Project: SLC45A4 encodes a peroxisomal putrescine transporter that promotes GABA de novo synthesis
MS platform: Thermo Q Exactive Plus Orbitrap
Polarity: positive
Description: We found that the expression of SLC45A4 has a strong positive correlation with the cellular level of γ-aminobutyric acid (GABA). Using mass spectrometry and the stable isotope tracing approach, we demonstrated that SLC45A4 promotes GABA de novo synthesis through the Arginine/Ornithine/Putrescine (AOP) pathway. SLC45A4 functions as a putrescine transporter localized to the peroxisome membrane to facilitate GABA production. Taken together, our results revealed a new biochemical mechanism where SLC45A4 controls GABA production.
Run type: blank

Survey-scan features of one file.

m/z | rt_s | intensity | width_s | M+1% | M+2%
115.076 | 244 | 4.1e4 | 8 | - | -
103.087 | 244 | 4.0e4 | 7 | - | -
224.088 | 244 | 3.4e4 | 3 | - | -
340.021 | 245 | 1.2e5 | 159 | - | -
165.965 | 245 | 4.8e4 | 40 | - | -
313.000 | 245 | 4.5e4 | 31 | - | -
160.133 | 245 | 4.2e4 | 11 | - | -
218.154 | 245 | 3.8e4 | 3 | - | -
274.273 | 245 | 3.2e4 | 3 | - | -
214.180 | 245 | 3.7e4 | 12 | - | -
162.969 | 245 | 3.6e4 | 7 | - | -
324.201 | 245 | 4.0e4 | 11 | - | -
332.279 | 245 | 3.4e4 | 3 | - | -
217.106 | 246 | 1.1e5 | 8 | - | -
83.050 | 246 | 4.3e4 | 10 | - | -
165.091 | 246 | 3.9e4 | 9 | - | -
211.173 | 246 | 3.5e4 | 5 | - | -
95.061 | 246 | 3.4e4 | 2 | - | -
457.959 | 246 | 4.8e4 | 54 | - | -
101.116 | 246 | 4.0e4 | 10 | - | -
197.128 | 246 | 3.5e4 | 3 | - | -
141.091 | 246 | 3.2e4 | 4 | - | -
341.012 | 247 | 1.0e5 | 141 | - | -
210.196 | 247 | 4.9e4 | 45 | - | -
179.128 | 247 | 3.8e4 | 10 | - | -
287.220 | 247 | 4.8e4 | 131 | - | -
284.010 | 248 | 1.1e5 | 114 | - | -
181.133 | 248 | 3.9e4 | 3 | - | -
143.036 | 248 | 3.7e4 | 3 | - | -
297.007 | 248 | 1.8e5 | 103 | - | -
481.028 | 248 | 4.4e4 | 15 | - | -
299.040 | 248 | 4.4e4 | 44 | - | -
399.988 | 248 | 3.9e4 | 8 | - | -
299.986 | 248 | 3.7e4 | 3 | - | -
210.134 | 248 | 3.7e4 | 5 | - | -
382.014 | 248 | 8.6e4 | 49 | - | -
169.133 | 248 | 4.1e4 | 4 | - | -
244.263 | 248 | 3.6e4 | 4 | - | -
335.181 | 248 | 3.3e4 | 4 | - | -
342.000 | 248 | 3.3e4 | 2 | - | -
126.103 | 249 | 4.3e4 | 2 | - | -
224.088 | 249 | 3.8e4 | 5 | - | -
265.051 | 249 | 1.6e5 | 103 | - | -
426.021 | 249 | 6.5e4 | 36 | - | -
328.977 | 249 | 5.3e4 | 62 | - | -
181.169 | 249 | 4.4e4 | 4 | - | -
280.175 | 249 | 3.9e4 | 6 | - | -
355.981 | 249 | 3.7e4 | 16 | - | -
157.083 | 249 | 4.5e4 | 4 | - | -
306.028 | 249 | 4.1e4 | 9 | - | -
302.196 | 249 | 3.9e4 | 7 | - | -
154.134 | 249 | 3.0e4 | 2 | - | -
424.024 | 250 | 1.8e5 | 89 | - | -
82.998 | 250 | 7.0e4 | 167 | - | -
184.133 | 250 | 4.1e4 | 11 | - | -
284.988 | 250 | 4.0e4 | 4 | - | -
240.020 | 250 | 3.3e4 | 4 | - | -
299.970 | 250 | 1.3e5 | 169 | - | -
326.022 | 250 | 6.6e4 | 94 | - | -
202.027 | 250 | 5.1e4 | 48 | - | -
316.001 | 250 | 4.4e4 | 27 | - | -
309.024 | 250 | 4.4e4 | 29 | - | -
211.012 | 250 | 3.9e4 | 2 | - | -
230.175 | 250 | 3.8e4 | 3 | - | -
180.951 | 250 | 3.7e4 | 14 | - | -
283.062 | 250 | 3.4e4 | 2 | - | -
138.027 | 250 | 3.1e4 | 1 | - | -
284.046 | 250 | 6.0e4 | 63 | - | -
185.117 | 250 | 3.4e4 | 5 | - | -
99.056 | 250 | 3.3e4 | 8 | - | -
111.117 | 250 | 3.3e4 | 2 | - | -
208.081 | 251 | 6.0e4 | 164 | - | -
441.981 | 251 | 5.3e4 | 78 | - | -
201.002 | 251 | 5.2e4 | 5 | - | -
298.986 | 251 | 4.7e4 | 67 | - | -
358.200 | 251 | 3.7e4 | 10 | - | -
262.165 | 251 | 3.5e4 | 2 | - | -
256.964 | 251 | 1.3e5 | 160 | - | -
301.983 | 251 | 5.7e4 | 78 | - | -
126.022 | 251 | 1.8e5 | 170 | - | -
266.036 | 251 | 9.5e4 | 43 | - | -
112.979 | 251 | 7.2e4 | 165 | - | -
123.040 | 251 | 5.7e4 | 128 | - | -
326.057 | 251 | 4.7e4 | 54 | - | -
327.032 | 251 | 4.5e4 | 39 | - | -
366.013 | 251 | 3.6e4 | 7 | - | -
162.969 | 251 | 3.5e4 | 2 | - | -
213.970 | 251 | 3.2e4 | 5 | - | -
283.025 | 252 | 1.1e5 | 99 | - | -
283.993 | 252 | 6.7e4 | 95 | - | -
441.004 | 252 | 5.9e4 | 95 | - | -
426.004 | 252 | 5.7e4 | 82 | - | -
219.017 | 252 | 5.3e4 | 42 | - | -
177.007 | 252 | 4.9e4 | 58 | - | -
204.053 | 252 | 4.8e4 | 111 | - | -
193.170 | 252 | 4.2e4 | 7 | - | -
198.055 | 252 | 4.0e4 | 1 | - | -
217.106 | 252 | 1.3e5 | 5 | - | -
195.044 | 252 | 6.4e4 | 170 | - | -
103.131 | 252 | 6.5e4 | 18 | - | -
